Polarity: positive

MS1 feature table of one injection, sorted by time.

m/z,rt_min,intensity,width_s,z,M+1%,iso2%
115.965,15.11,6.4e1,16,-,-,-
498.497,15.11,3.9e1,6,-,-,-
465.261,15.11,3.6e1,9,-,-,-
117.961,15.11,3.1e1,10,-,-,-
528.545,15.11,2.3e1,3,-,-,-
611.617,15.11,2.1e1,3,-,-,-
452.427,15.11,1.9e1,7,-,-,-
691.673,15.11,1.3e1,3,-,-,-
524.521,15.12,6.8e1,5,-,-,-
186.982,15.12,6.0e1,4,-,-,-
546.499,15.12,5.6e1,3,-,-,-
532.483,15.12,4.7e1,19,-,-,-
101.010,15.12,4.1e1,28,-,-,-
468.450,15.12,4.0e1,7,-,-,-
525.513,15.12,3.0e1,4,-,-,-
558.502,15.12,3.0e1,18,-,-,-
690.684,15.12,2.4e1,4,-,-,-
183.961,15.12,2.0e1,8,-,-,-
547.513,15.12,1.8e1,5,-,-,-
664.670,15.13,3.1e1,10,-,-,-
178.987,15.13,1.1e1,4,-,-,-
165.989,15.14,4.8e1,15,-,-,-
644.614,15.14,3.2e1,3,-,-,-
553.558,15.14,3.1e1,8,-,-,-
555.563,15.14,3.0e1,12,-,-,-
554.420,15.14,2.7e1,7,-,-,-
541.543,15.14,2.5e1,6,-,-,-
701.682,15.14,1.9e1,4,-,-,-
601.545,15.14,1.9e1,3,-,-,-
507.478,15.14,2.2e1,5,-,-,-
704.702,15.14,2.2e1,11,-,-,-
136.026,15.14,1.1e1,3,-,-,-
576.545,15.15,6.7e1,18,-,-,-
138.980,15.15,3.9e1,8,-,-,-
110.017,15.15,3.6e1,11,-,-,-
581.574,15.15,3.2e1,3,-,-,-
497.486,15.15,2.6e1,5,-,-,-
569.587,15.15,2.1e1,7,-,-,-
243.887,15.16,7.1e1,5,-,-,-
453.782,15.16,2.6e1,8,-,-,-
100.962,15.16,1.7e1,4,-,-,-
665.688,15.16,1.6e1,3,-,-,-
142.990,15.17,4.6e1,27,-,-,-
567.565,15.17,3.3e1,4,-,-,-
114.016,15.17,3.0e1,27,-,-,-
100.957,15.17,2.7e1,11,-,-,-
626.570,15.17,2.6e1,2,-,-,-
659.625,15.17,2.5e1,6,-,-,-
646.615,15.18,4.8e1,7,-,-,-
535.514,15.18,3.5e1,4,-,-,-
313.908,15.18,2.1e1,8,-,-,-
601.563,15.18,2.0e1,3,-,-,-
712.675,15.18,1.6e1,4,-,-,-
101.965,15.18,1.5e1,5,-,-,-
102.507,15.18,1.3e1,7,-,-,-
482.466,15.19,5.8e1,15,1,32,-
484.478,15.19,5.1e1,6,-,-,-
537.521,15.19,4.5e1,12,-,-,-
515.357,15.19,4.2e1,11,-,-,-
480.450,15.19,4.1e1,5,-,-,-
553.549,15.19,3.8e1,10,-,-,-
593.586,15.19,3.3e1,11,-,-,-
575.539,15.19,3.3e1,8,-,-,-
633.617,15.19,2.8e1,4,-,-,-
623.621,15.19,2.6e1,8,-,-,-
472.485,15.19,1.5e1,4,-,-,-
507.264,15.20,5.4e1,6,-,-,-
624.630,15.20,4.7e1,5,-,-,-
256.908,15.20,2.3e1,3,-,-,-
514.526,15.20,2.1e1,5,-,-,-
115.962,15.20,5.3e1,3,-,-,-
482.472,15.20,4.4e1,7,-,-,-
101.508,15.20,4.2e1,25,-,-,-
470.473,15.20,3.3e1,8,-,-,-
137.962,15.20,2.1e1,6,-,-,-
103.957,15.20,2.1e1,14,-,-,-
355.278,15.20,1.5e1,3,-,-,-
145.956,15.21,6.7e1,26,-,-,-
580.578,15.21,6.6e1,4,-,-,-
165.993,15.21,4.4e1,7,-,-,-
589.544,15.21,3.4e1,8,-,-,-
649.649,15.21,2.6e1,3,-,-,-
677.658,15.21,2.5e1,3,-,-,-
490.447,15.21,2.0e1,4,-,-,-
714.660,15.21,1.5e1,5,-,-,-
136.022,15.21,1.4e1,4,-,-,-
557.478,15.21,1.3e1,2,-,-,-
111.279,15.21,1.2e1,12,-,-,-
546.502,15.22,6.0e1,8,-,-,-
243.883,15.22,5.9e1,5,-,-,-
634.616,15.22,5.2e1,14,1,51,-
369.296,15.22,5.0e1,6,-,-,-
650.650,15.22,4.4e1,10,-,-,-
591.564,15.22,3.9e1,10,-,-,-
688.668,15.22,3.0e1,7,-,-,-
556.564,15.22,2.5e1,5,-,-,-
302.897,15.22,2.1e1,5,-,-,-
732.716,15.22,1.4e1,4,-,-,-
604.585,15.23,6.5e1,13,-,-,-
471.325,15.23,5.3e1,9,-,-,-
138.976,15.23,4.6e1,9,-,-,-
110.016,15.23,3.4e1,6,-,-,-
595.590,15.23,3.4e1,3,-,-,-
631.594,15.23,2.5e1,5,-,-,-
284.913,15.23,2.4e1,7,-,-,-
519.482,15.23,2.3e1,7,-,-,-
718.699,15.23,2.0e1,6,-,-,-
526.533,15.24,6.1e1,8,-,-,-
554.563,15.24,5.8e1,6,-,-,-
676.667,15.24,3.6e1,9,-,-,-
575.527,15.24,2.7e1,7,-,-,-
124.966,15.24,1.5e1,11,-,-,-
562.531,15.25,7.3e1,18,-,-,-
520.483,15.25,6.9e1,32,-,-,-
664.656,15.25,4.7e1,7,-,-,-
616.584,15.25,4.6e1,10,-,-,-
468.460,15.25,3.2e1,3,-,-,-
661.641,15.25,2.5e1,8,-,-,-
513.521,15.25,2.3e1,8,-,-,-
533.487,15.25,2.3e1,5,-,-,-
651.645,15.25,2.2e1,3,-,-,-
615.560,15.25,1.7e1,4,-,-,-
545.489,15.25,1.7e1,5,-,-,-
338.339,15.25,1.5e1,5,-,-,-
115.966,15.25,6.7e1,22,-,-,-
560.516,15.25,6.0e1,23,-,-,-
604.571,15.25,5.6e1,8,1,61,-
539.524,15.25,3.7e1,7,-,-,-
600.548,15.25,3.4e1,6,-,-,-
655.626,15.25,1.5e1,6,-,-,-
428.291,15.25,1.1e1,2,-,-,-
632.607,15.26,5.9e1,9,-,-,-
596.610,15.26,4.7e1,7,-,-,-
581.574,15.26,3.7e1,5,-,-,-
186.979,15.27,6.7e1,3,-,-,-
551.532,15.27,5.4e1,4,-,-,-
698.661,15.27,2.3e1,7,-,-,-
504.453,15.27,2.3e1,5,-,-,-
481.450,15.27,1.7e1,2,-,-,-
442.438,15.27,1.7e1,6,-,-,-
456.466,15.27,1.7e1,6,-,-,-
154.961,15.27,1.2e1,8,-,-,-
355.269,15.27,1.1e1,3,-,-,-
554.555,15.28,7.0e1,7,-,-,-
100.012,15.28,6.4e1,37,-,-,-
243.885,15.28,5.3e1,20,-,-,-
146.981,15.28,3.4e1,22,-,-,-
702.673,15.28,2.8e1,3,-,-,-
704.703,15.28,2.3e1,6,-,-,-
720.717,15.28,1.6e1,6,-,-,-
594.593,15.29,7.0e1,29,-,-,-
588.555,15.29,6.3e1,7,-,-,-
648.641,15.29,5.4e1,16,-,-,-
619.588,15.29,3.8e1,10,-,-,-
525.525,15.29,3.5e1,3,-,-,-
482.464,15.30,4.3e1,4,-,-,-
686.672,15.30,2.6e1,9,-,-,-
651.670,15.30,2.5e1,7,-,-,-
663.645,15.30,2.4e1,6,-,-,-
444.461,15.30,1.4e1,3,-,-,-
186.980,15.31,6.3e1,10,-,-,-
596.605,15.31,6.1e1,5,-,-,-
553.542,15.31,4.5e1,6,-,-,-
635.640,15.31,3.9e1,5,-,-,-
465.265,15.31,3.7e1,5,-,-,-
647.616,15.31,2.9e1,4,-,-,-
519.471,15.31,2.7e1,5,-,-,-
507.475,15.31,2.6e1,3,-,-,-
666.681,15.31,2.3e1,2,-,-,-
587.533,15.31,2.1e1,4,-,-,-
485.487,15.31,1.9e1,8,-,-,-
671.626,15.31,1.8e1,3,-,-,-
102.510,15.31,1.2e1,3,-,-,-
636.635,15.31,5.6e1,12,-,-,-
492.446,15.31,3.7e1,6,-,-,-
729.678,15.31,1.6e1,3,-,-,-
101.964,15.31,1.5e1,12,-,-,-
742.728,15.31,1.1e1,6,-,-,-
568.572,15.32,6.1e1,21,-,-,-
546.495,15.32,4.9e1,6,-,-,-
662.647,15.32,4.9e1,4,-,-,-
565.545,15.32,4.8e1,14,-,-,-
614.555,15.32,4.2e1,4,-,-,-
676.672,15.32,4.2e1,8,-,-,-
621.621,15.32,3.8e1,13,-,-,-
525.511,15.32,3.7e1,5,-,-,-
631.599,15.32,2.6e1,7,-,-,-
512.522,15.33,5.8e1,5,-,-,-
586.534,15.33,4.7e1,15,-,-,-
542.549,15.33,4.6e1,4,-,-,-
609.615,15.33,4.1e1,5,-,-,-
497.492,15.33,2.7e1,6,-,-,-
110.018,15.33,2.6e1,15,-,-,-
653.566,15.33,1.2e1,5,-,-,-
223.987,15.34,5.9e1,4,-,-,-
553.552,15.34,5.0e1,9,-,-,-
142.987,15.34,3.6e1,5,-,-,-
559.494,15.34,2.7e1,5,-,-,-
584.499,15.34,2.6e1,3,-,-,-
413.268,15.34,2.3e1,5,-,-,-
